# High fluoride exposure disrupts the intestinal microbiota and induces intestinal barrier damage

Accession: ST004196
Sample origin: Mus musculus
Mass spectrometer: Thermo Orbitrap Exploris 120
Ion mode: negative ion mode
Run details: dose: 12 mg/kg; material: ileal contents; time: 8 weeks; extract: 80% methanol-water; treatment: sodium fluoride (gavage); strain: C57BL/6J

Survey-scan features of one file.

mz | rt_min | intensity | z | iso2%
116.932 | 5.22 | 4.3e5 | - | -
653.390 | 5.23 | 1.1e6 | 1 | 12
429.178 | 5.23 | 5.9e5 | 1 | 53
607.348 | 5.23 | 5.7e5 | 1 | -
409.343 | 5.23 | 4.7e5 | - | -
407.327 | 5.23 | 1.3e6 | 1 | -
281.248 | 5.23 | 5.0e5 | - | -
482.294 | 5.24 | 2.8e6 | 1 | 5
115.920 | 5.24 | 2.8e6 | 1 | -
239.128 | 5.24 | 1.7e6 | 1 | -
384.275 | 5.24 | 6.0e5 | 1 | -
418.306 | 5.24 | 4.7e5 | 1 | -
377.210 | 5.24 | 3.5e5 | - | -
442.089 | 5.25 | 7.3e5 | - | -
349.214 | 5.25 | 6.7e5 | 1 | -
404.327 | 5.25 | 4.5e5 | - | -
538.320 | 5.25 | 2.3e6 | - | -
413.163 | 5.25 | 3.9e5 | 1 | -
461.148 | 5.26 | 3.6e5 | 1 | -
361.222 | 5.26 | 2.8e6 | 1 | -
785.431 | 5.26 | 6.1e5 | - | -
473.326 | 5.26 | 5.3e5 | - | -
639.374 | 5.27 | 8.1e5 | 1 | 14
555.283 | 5.27 | 5.5e5 | 1 | -
663.337 | 5.27 | 2.1e6 | 1 | 10
525.304 | 5.27 | 1.4e6 | 1 | -
531.332 | 5.27 | 1.2e6 | 1 | 9
485.327 | 5.27 | 1.1e6 | 1 | -
333.206 | 5.27 | 8.6e5 | 1 | -
671.336 | 5.27 | 4.4e5 | 1 | -
194.082 | 5.28 | 2.4e6 | 1 | -
400.147 | 5.28 | 1.8e6 | - | -
458.287 | 5.28 | 8.9e5 | 1 | -
444.086 | 5.28 | 6.7e5 | - | -
354.264 | 5.28 | 9.1e5 | 1 | -
399.238 | 5.28 | 4.1e5 | - | -
115.920 | 5.29 | 3.0e6 | - | -
561.306 | 5.29 | 1.4e6 | 1 | 12
583.348 | 5.29 | 1.2e6 | 1 | -
467.300 | 5.29 | 4.8e5 | 1 | -
